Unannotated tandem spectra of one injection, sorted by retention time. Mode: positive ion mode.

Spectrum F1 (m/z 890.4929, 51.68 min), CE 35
466.3057 | 16
550.4774 | 39
552.2532 | 41
598.6681 | 17
631.2796 | 18
638.3224 | 14
643.6891 | 10
676.3365 | 14
696.4468 | 19
708.4601 | 11
713.4571 | 11
715.6134 | 24
727.7403 | 11
756.2122 | 27
771.9223 | 9
774.4548 | 28
831.5123 | 15
832.4952 | 14
845.7516 | 19
846.5091 | 19
854.6835 | 14
860.4749 | 99
871.2892 | 18
872.6494 | 100

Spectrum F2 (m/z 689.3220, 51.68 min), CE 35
313.2458 | 12
324.9958 | 20
337.3530 | 14
343.4131 | 12
419.0582 | 12
476.9520 | 36
492.2464 | 22
496.3797 | 9
536.5985 | 13
583.5621 | 6
586.0507 | 9
598.8612 | 20
603.0077 | 6
611.4630 | 41
643.8845 | 9
644.9843 | 11
647.1296 | 34
653.9481 | 100
657.3546 | 24
661.6572 | 20
670.9653 | 10
671.6248 | 9
672.4174 | 16
680.8897 | 29

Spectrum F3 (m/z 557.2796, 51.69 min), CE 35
189.1446 | 11
199.2471 | 11
216.9982 | 13
244.9881 | 42
265.2889 | 9
295.2777 | 11
309.2079 | 9
313.2705 | 63
329.2747 | 11
336.2513 | 19
371.3935 | 14
372.2989 | 17
377.2952 | 28
392.2617 | 85
395.3024 | 25
410.1203 | 100
411.3195 | 22
419.2524 | 18
420.4445 | 13
435.0021 | 12
452.8645 | 10
462.3400 | 10
470.4446 | 13
471.3580 | 20
491.0519 | 10
497.3791 | 20
511.3840 | 13
513.5120 | 39
520.5632 | 18
525.4709 | 12
528.4148 | 12
529.0671 | 29
529.9737 | 15
538.3868 | 57
539.3459 | 80
540.3066 | 49

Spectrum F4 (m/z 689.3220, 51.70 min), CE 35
277.3313 | 11
373.4371 | 28
423.1682 | 61
438.7750 | 50
441.3687 | 20
449.2283 | 24
485.5108 | 10
495.2953 | 27
525.2116 | 16
527.0756 | 43
536.2175 | 42
563.0842 | 18
569.6641 | 17
603.1697 | 35
615.8293 | 19
626.4008 | 31
633.5693 | 41
639.2975 | 26
643.4450 | 19
645.5357 | 100
662.5473 | 36
674.4852 | 26

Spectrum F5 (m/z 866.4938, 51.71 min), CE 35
286.3526 | 22
475.3484 | 10
495.3835 | 16
505.7788 | 9
532.6592 | 18
548.9521 | 22
597.2421 | 10
599.1694 | 33
603.5326 | 11
605.1818 | 10
663.4113 | 21
691.6068 | 24
705.4023 | 14
729.6044 | 16
735.5540 | 38
736.2739 | 22
778.4219 | 9
793.5506 | 11
819.3416 | 52
825.5010 | 34
835.4228 | 11
840.5037 | 6
849.4776 | 100

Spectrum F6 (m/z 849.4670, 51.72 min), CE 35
271.0435 | 100
476.4521 | 22
513.1379 | 20
519.1980 | 41
539.3691 | 23
555.7395 | 42
580.2633 | 43
667.7460 | 56
673.6639 | 15
716.9058 | 54
736.7941 | 28
799.2333 | 47
803.3851 | 39
817.4689 | 60
830.6639 | 75
831.8794 | 55

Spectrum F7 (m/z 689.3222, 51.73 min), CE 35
283.0765 | 33
435.5029 | 44
457.3129 | 16
475.1987 | 24
509.2709 | 17
515.5016 | 16
524.3300 | 16
569.1741 | 12
593.2568 | 37
609.4904 | 27
627.3144 | 85
628.7991 | 82
653.3664 | 40
656.4015 | 49
660.7494 | 34
671.4963 | 100
672.5757 | 22
674.4495 | 38

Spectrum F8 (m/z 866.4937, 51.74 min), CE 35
301.2804 | 17
302.2631 | 14
350.0479 | 9
391.2437 | 27
463.1892 | 100
501.5821 | 13
529.4329 | 10
549.4140 | 10
601.2458 | 60
619.1995 | 12
622.4266 | 15
673.9882 | 41
682.2344 | 34
705.7551 | 19
729.2516 | 40
787.7996 | 10
812.8218 | 50
823.0099 | 53
830.9767 | 22
849.5324 | 57

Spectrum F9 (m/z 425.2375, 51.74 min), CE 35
159.0497 | 5
230.8672 | 6
240.2784 | 4
249.1034 | 11
253.2944 | 8
255.0471 | 5
261.2405 | 8
263.1554 | 7
279.7442 | 5
292.1512 | 7
300.2667 | 14
302.8752 | 16
305.1629 | 6
325.0833 | 5
335.3574 | 7
344.2534 | 9
352.4274 | 5
365.1320 | 9
370.8690 | 12
378.9840 | 8
383.9199 | 7
388.2921 | 6
389.0815 | 48
395.2504 | 5
395.9787 | 9
397.4851 | 12
407.3120 | 100
410.2476 | 20

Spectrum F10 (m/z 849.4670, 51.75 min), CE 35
271.1199 | 62
294.1857 | 17
519.3159 | 83
522.3088 | 26
710.4736 | 100
830.8613 | 71
831.7156 | 52

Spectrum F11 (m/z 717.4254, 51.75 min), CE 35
285.2582 | 18
326.1110 | 89
353.1069 | 13
379.3354 | 15
425.3747 | 42
460.4385 | 77
481.2828 | 68
518.2373 | 100
541.3251 | 23
627.8062 | 62
631.2873 | 74
639.0799 | 48
655.2282 | 30
663.5428 | 77
673.6761 | 14
687.2023 | 45
698.3832 | 88
699.1497 | 64

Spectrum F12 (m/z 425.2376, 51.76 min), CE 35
177.1036 | 11
213.0357 | 5
231.0815 | 8
248.8589 | 11
255.1654 | 8
328.0971 | 5
364.6686 | 6
371.0879 | 8
381.1866 | 6
389.1422 | 34
397.4691 | 7
406.4172 | 18
407.2628 | 100

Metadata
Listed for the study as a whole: Petroselinum crispum, blank sample
Instrument: LTQ-FT (Thermo Fisher Scientific)
Run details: tissue: shoot; cultivar: Paramount; treatment: cultivation shelf grown; organism: Petroselinum crispum
Title: LC-MS analysis of parsley
